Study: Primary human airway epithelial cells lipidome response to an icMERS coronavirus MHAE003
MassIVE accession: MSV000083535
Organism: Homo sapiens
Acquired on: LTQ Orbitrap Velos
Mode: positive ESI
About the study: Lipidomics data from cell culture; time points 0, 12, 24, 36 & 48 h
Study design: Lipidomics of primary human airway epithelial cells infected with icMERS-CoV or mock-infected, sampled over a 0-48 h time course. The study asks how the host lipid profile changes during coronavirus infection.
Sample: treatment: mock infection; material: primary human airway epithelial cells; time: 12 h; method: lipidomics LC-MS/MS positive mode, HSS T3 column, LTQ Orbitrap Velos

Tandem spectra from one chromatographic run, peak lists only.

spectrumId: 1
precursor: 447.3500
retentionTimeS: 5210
peak_mz: [141.1777,149.1422,289.1826,289.8530,307.3627,343.2810,362.1676,363.2823,387.3204,388.1829,389.3334,405.4454,411.3211,412.4343,429.4810,430.3989,431.2618]
intensity: [50,6,100,4,26,4,9,6,8,3,11,3,3,4,29,18,90]

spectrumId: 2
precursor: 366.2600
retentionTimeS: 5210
peak_mz: [95.0871,109.1009,154.1204,268.3006,281.1172,281.2370,284.2909,346.3416,348.2182]
intensity: [18,28,100,35,27,20,24,23,24]

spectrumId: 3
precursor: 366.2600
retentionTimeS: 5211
peak_mz: [133.1064,148.1808,153.1897,221.2263,223.2590,236.2140,239.1873,247.2387,248.2378,249.2651,264.3144,267.3240,268.3101,277.2820,281.2800,290.2775,291.2727,292.2277,294.3338,295.2751,303.3703,305.3476,306.2321,307.1147,308.2886,313.2149,320.8559,324.3206,330.4087,338.3692,339.2268,348.4220,349.4075]
intensity: [7,4,3,5,9,4,7,3,4,3,7,13,18,4,15,3,6,4,12,9,4,4,53,14,21,7,6,24,11,13,4,100,45]

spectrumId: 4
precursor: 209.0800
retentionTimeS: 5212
peak_mz: [149.0858,149.9941,153.0981,167.0089,168.0629,191.1479]
intensity: [55,6,6,43,6,100]

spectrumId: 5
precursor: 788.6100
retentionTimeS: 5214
peak_mz: [184.1042,184.9791,476.1559,497.0221,505.4807,506.7311,531.7250,532.9474,538.6136,545.8705,552.8512,598.7047,603.7371,645.8717,647.7781,695.2621,699.8391,703.5981,711.5823,728.5853,729.4202,730.8549,742.8984,744.1361,745.7950,754.2214,770.2261,770.8785,771.9774]
intensity: [100,10,4,3,5,3,5,3,3,5,44,3,51,3,4,4,4,14,4,15,7,8,4,4,3,4,11,27,18]

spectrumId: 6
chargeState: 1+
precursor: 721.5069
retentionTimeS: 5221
peak_mz: [184.1756,185.0961,526.0778,529.9028,533.8080,537.5898,548.5223,551.5131,563.9385,574.7949,579.1683,595.6184,597.7717,605.4153,623.8276,633.9080,636.4293,637.4768,649.7549,658.2261,661.1149,661.9022,663.7644,664.8730,676.8617,677.8715,678.7228,679.8143,685.8472,691.8893,699.2590,702.8933,703.9208,704.8759,710.5076,712.4677]
intensity: [31,10,11,12,14,16,9,16,13,12,12,36,40,13,21,14,44,31,26,12,42,29,42,17,14,15,10,17,15,11,10,38,100,55,13,14]

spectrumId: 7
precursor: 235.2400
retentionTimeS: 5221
peak_mz: [132.1647,135.1753,138.1665,138.8427,175.2104,178.2024,193.1346,217.2644,218.2787,219.2090]
intensity: [42,3,72,15,52,100,82,64,15,5]

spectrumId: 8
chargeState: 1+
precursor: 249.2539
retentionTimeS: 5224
peak_mz: [132.1219]
intensity: [100]

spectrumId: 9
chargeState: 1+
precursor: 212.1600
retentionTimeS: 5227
peak_mz: [110.1421,116.1385,136.9333,141.0345,151.0310,152.1900,153.1982,154.1215,155.1496,166.1609,167.1410,170.1944,178.2067,184.1934]
intensity: [5,4,4,4,7,32,52,100,94,3,3,17,3,4]

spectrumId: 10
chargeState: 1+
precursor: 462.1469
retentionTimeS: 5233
peak_mz: [377.2977,402.4903,404.4207,443.6509,444.6701,445.2915,446.2407]
intensity: [5,4,3,10,17,100,4]

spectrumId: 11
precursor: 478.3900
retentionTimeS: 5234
peak_mz: [167.9930,263.9006,304.9040,322.9145,359.8430,360.8388,418.8557,419.8524,437.8654]
intensity: [3,3,13,31,4,27,22,100,4]

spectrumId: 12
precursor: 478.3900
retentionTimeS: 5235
peak_mz: [282.2621,347.3370,349.2425,357.2479,361.0932,365.4267,373.4044,378.8694,391.4196,392.4659,393.2368,394.1967,401.7414,408.7321,416.9193,417.6874,419.6552,422.4504,434.4535,435.4713,436.4808,438.5285,442.4868,443.5095,446.3933,459.6586,460.5076,461.4073,462.7274,470.1014]
intensity: [6,3,3,5,6,4,3,3,3,6,25,15,3,3,7,14,13,4,4,5,8,4,6,10,3,26,100,82,5,4]

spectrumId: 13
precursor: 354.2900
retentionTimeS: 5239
peak_mz: [103.1225,118.1519,175.1362,267.0780,294.2559,337.3918]
intensity: [100,41,68,3,5,40]

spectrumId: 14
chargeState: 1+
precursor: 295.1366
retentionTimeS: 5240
peak_mz: [180.1828,196.2458,235.2820,237.2850,238.2796,239.2020,249.2952,252.2808,253.2820,277.2842,278.3374]
intensity: [25,24,12,11,100,6,4,4,4,73,33]

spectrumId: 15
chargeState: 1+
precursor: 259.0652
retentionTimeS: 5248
peak_mz: [129.1589,131.0113,157.0143,163.1793,168.1093,179.2255,180.0545,183.0714,185.9729,193.2207,200.2369,201.0522,202.2254,203.2597,203.9913,205.2178,216.2181,218.2726,241.2917,242.2973,243.0179]
intensity: [9,3,16,8,5,16,4,8,12,5,45,15,57,16,3,9,4,6,100,47,5]

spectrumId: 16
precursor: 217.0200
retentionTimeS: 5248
peak_mz: [98.9758,111.0440,112.0761,114.0916,115.9235,125.0596,143.0715,155.0703,156.1018,157.0956,157.9347,158.0124,158.9477,160.1108,161.0590,161.1320,173.0810,174.9711,175.9850,189.0909,189.1272,193.9966,199.0997,199.1454,217.0179]
intensity: [1,2,1,1,1,1,1,6,1,1,4,2,6,1,1,1,3,1,1,1,1,1,1,1,100]

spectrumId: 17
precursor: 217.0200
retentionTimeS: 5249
peak_mz: [97.0872,116.9475,156.1320,158.1955,159.0625,160.1223,173.1508,174.1921,182.1741,183.1075,185.0489,187.9230]
intensity: [11,24,15,100,57,7,98,37,14,14,8,30]

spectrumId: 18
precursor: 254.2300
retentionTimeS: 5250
peak_mz: [156.1442,179.2307,183.1956,197.2255,197.8506,212.1772]
intensity: [8,28,5,100,6,22]

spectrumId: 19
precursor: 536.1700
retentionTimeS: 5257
peak_mz: [149.0449,167.0554,221.0845,223.0634,239.0950,281.0512,299.0619,302.9088,304.9039,320.9194,322.9148,341.0179,344.9766,358.8441,359.0284,392.8509,415.0366,417.8572,419.8533,433.8507,434.8596,451.8633,476.7582,476.8702,494.8811,503.1069]
intensity: [38,14,9,8,6,54,100,7,3,16,8,6,12,8,18,4,57,40,3,5,8,14,8,97,3,12]

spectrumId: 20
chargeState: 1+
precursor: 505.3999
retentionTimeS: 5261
peak_mz: [185.2276,221.2703,227.2792,253.2456,261.3265,281.1622,283.2574,335.2585,351.7519,362.9735,374.2539,385.6997,389.3627,403.4421,405.2582,407.3832,417.4724,420.2144,421.1941,429.4368,431.1561,443.6765,445.5228,446.3246,447.5118,449.7176,459.5287,461.4711,463.5124,470.5678,484.2970,488.5833,489.3089,496.4286,497.2001,498.8270]
intensity: [11,18,11,16,13,27,47,9,10,26,10,19,19,31,24,17,35,31,69,9,11,13,100,23,84,10,20,47,45,19,12,91,12,21,30,29]

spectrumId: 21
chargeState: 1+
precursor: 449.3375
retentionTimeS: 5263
peak_mz: [123.1402,179.1647,185.2386,237.2989,255.2680,263.2751,284.3469,291.3362,317.8524,323.3166,331.3441,335.3372,343.2688,350.7098,352.3539,353.1104,362.3773,364.2598,365.2762,369.3722,375.3546,376.3501,377.4064,385.9486,388.8376,391.2703,393.3176,403.4649,407.4135,421.6526,430.3644,431.5168,432.4629,433.3448,434.0304,441.0117]
intensity: [9,4,3,5,5,4,4,6,4,4,9,9,3,6,5,4,3,9,12,5,5,11,10,5,8,36,9,10,12,3,8,100,27,15,4,8]

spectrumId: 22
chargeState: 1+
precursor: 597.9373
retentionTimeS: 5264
peak_mz: [227.8848,291.3499,324.2387,341.3668,355.3889,365.3175,398.4231,409.3870,434.7226,452.3709,455.7522,461.3283,465.5323,479.5468,480.4433,481.5147,483.3599,496.5940,509.5661,510.4586,511.4974,512.6105,513.4634,523.5253,537.9645,538.7852,539.5546,540.5972,542.3875,553.3594,556.4073,564.5479,570.4054,579.6840,580.7370,581.8068]
intensity: [8,7,7,7,10,8,6,10,5,6,11,9,6,8,7,8,5,5,15,5,6,9,47,6,21,10,29,21,5,21,5,6,9,44,100,57]

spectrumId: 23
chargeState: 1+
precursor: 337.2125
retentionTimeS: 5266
peak_mz: [169.1721,177.1554,179.1074,237.7963,249.2153,253.2892,261.2080,267.3020,277.3311,278.2583,279.2834,292.9791,294.2773,309.2823,319.3181,321.3432]
intensity: [3,4,10,3,12,6,8,3,29,9,21,12,7,7,100,3]

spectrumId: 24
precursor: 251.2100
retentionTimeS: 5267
peak_mz: [124.0962,138.1109,154.1765,155.0115,175.2001,193.2378]
intensity: [22,6,100,4,5,8]

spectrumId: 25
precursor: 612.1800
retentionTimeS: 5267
peak_mz: [149.0449,167.0553,221.0841,222.0847,223.0806,239.0942,241.0912,281.0513,282.0524,283.0487,285.0097,286.0097,287.0057,299.0611,300.0631,301.0586,355.0696,356.0699,357.0672,402.9827,415.0364,416.0422,417.0354,420.9943,491.0544]
intensity: [15,4,21,6,8,12,6,7,4,6,12,6,8,13,5,13,59,39,100,8,3,3,10,7,6]

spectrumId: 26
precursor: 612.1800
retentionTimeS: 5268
peak_mz: [281.1474,283.2888,355.2110,356.2168,357.2120,371.2364,373.3367,527.4440,551.7458,552.4965,579.3521,593.6981,594.7892,595.6984]
intensity: [3,5,51,33,100,3,4,7,4,3,9,9,18,13]

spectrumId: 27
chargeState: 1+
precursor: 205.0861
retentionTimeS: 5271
peak_mz: [120.9191,135.0982,146.9549,149.1129,159.1942,163.0811,163.9827,187.2367,188.2120]
intensity: [8,15,7,100,9,96,11,36,12]

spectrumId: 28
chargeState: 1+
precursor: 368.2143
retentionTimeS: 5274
peak_mz: [132.1680,283.2416,308.3757,349.6800,350.3793,351.4084]
intensity: [100,3,7,7,18,12]

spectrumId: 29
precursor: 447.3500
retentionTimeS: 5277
peak_mz: [141.1666,149.1069,235.2556,286.8424,289.1630,307.3056,363.2627,387.3772,389.3777,403.4046,429.4624,430.3744,431.2583]
intensity: [56,6,8,4,100,33,4,12,7,5,27,12,73]

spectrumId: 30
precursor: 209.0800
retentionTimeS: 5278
peak_mz: [137.9171,149.1665,152.1763,153.0959,167.1070,189.9331,191.1602]
intensity: [5,63,25,5,34,5,100]

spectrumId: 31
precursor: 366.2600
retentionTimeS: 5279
peak_mz: [109.0726,154.1791,165.0805,166.0153,168.2200,179.1217,181.1577,208.2032,210.1549,212.1711,215.1717,218.1793,223.7587,230.2717,235.2646,252.0284,266.2943,267.3130,277.2478,279.2175,281.2409,292.2376,304.1006,306.3313,307.2152,308.2896,309.2542,313.3621,320.3091,322.3756,323.3425,325.2588,331.4101,348.3433,349.3685,349.9873]
intensity: [3,20,4,4,5,5,5,5,4,5,6,5,4,7,7,4,7,7,9,5,5,6,10,27,6,10,44,6,8,9,4,4,15,100,37,7]

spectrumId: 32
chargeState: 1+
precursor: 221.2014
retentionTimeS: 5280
peak_mz: [133.1531,137.1288,138.1635,139.1416,161.2003,165.2018,175.2159,178.2303,179.1313,180.1010,203.2364,204.2210]
intensity: [8,6,100,13,38,12,8,38,20,7,51,9]

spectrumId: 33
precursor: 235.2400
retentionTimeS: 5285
peak_mz: [112.0211,132.1459,132.8355,139.0062,165.1772,166.9700,177.2289,179.1109,192.2284,193.1760,203.1578,217.2564,218.2286]
intensity: [4,58,4,8,17,6,11,9,17,78,6,100,19]

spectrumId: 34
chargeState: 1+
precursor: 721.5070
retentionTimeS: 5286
peak_mz: [95.0860,124.9996,184.0732,185.0764,305.8818,343.0630,367.8123,467.3726,533.3690,636.6808,721.4971]
intensity: [3,4,100,10,3,3,3,3,3,4,10]

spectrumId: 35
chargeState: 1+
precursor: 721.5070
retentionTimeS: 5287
peak_mz: [185.2110,367.4183,484.5875,497.7806,534.6844,552.4580,575.8352,578.7047,579.5916,580.8770,589.7692,595.6639,597.7692,599.7322,601.8752,603.5642,617.5085,636.3744,637.4843,638.8796,647.3162,661.6459,662.7024,663.7761,664.6155,677.6833,678.7443,679.7095,684.9434,685.7948,686.5492,687.1528,701.4530,703.2715,704.1667,704.9601]
intensity: [13,16,9,8,11,13,13,16,9,14,10,67,35,8,9,16,10,47,27,8,11,72,14,27,17,14,15,18,9,23,11,11,10,100,61,34]

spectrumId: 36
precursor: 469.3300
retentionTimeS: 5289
peak_mz: [151.1417,157.1266,195.1431,213.2310,253.3035,283.2901,309.3056,310.8562,326.2442,329.3575,334.3871,361.4020,377.3517,379.3603,381.3187,384.2542,385.2826,387.1870,388.1923,390.0856,395.4511,408.3935,409.4002,410.2954,411.3288,413.4024,427.4873,433.4247,434.5274,438.6577,439.4286,451.5109,452.5049,454.3816,460.2026,461.1598]
intensity: [4,17,10,20,12,8,5,6,13,27,5,8,6,5,8,27,65,11,7,5,15,18,46,13,51,10,20,17,7,13,7,100,61,4,10,34]

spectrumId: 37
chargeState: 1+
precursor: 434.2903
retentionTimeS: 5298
peak_mz: [95.0858,98.9842,136.9998,148.1596,162.0077,178.0272,179.0352,210.9505,216.0398,343.2314,392.8484,421.9828]
intensity: [5,100,6,5,10,20,8,10,6,4,11,6]

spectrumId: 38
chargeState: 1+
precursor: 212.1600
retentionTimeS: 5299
peak_mz: [124.1487,149.9242,154.1822,156.0860,169.1551,170.1641,194.1935,195.2213]
intensity: [4,4,100,10,4,15,49,28]

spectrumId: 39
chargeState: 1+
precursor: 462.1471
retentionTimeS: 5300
peak_mz: [377.3662,402.3508,445.3156]
intensity: [4,5,100]

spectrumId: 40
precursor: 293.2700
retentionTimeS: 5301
peak_mz: [95.0856,96.0816,98.0965,109.1014,113.1082,123.0806,123.1170,124.1121,135.1156,137.0956,138.1278,139.1229,140.1075,140.1434,141.1389,153.1387,154.1222,164.1434,165.1382,176.9731,178.1222,178.1590,179.1544,181.1696,192.1382,193.1692,196.1699,204.1750,210.1967,221.2011,233.2016,236.1664,236.2127,250.2279,275.1966,276.2438]
intensity: [5,3,32,4,6,4,6,59,4,4,86,17,8,16,10,54,3,96,4,6,4,51,12,11,3,8,4,6,5,50,10,5,100,38,5,24]
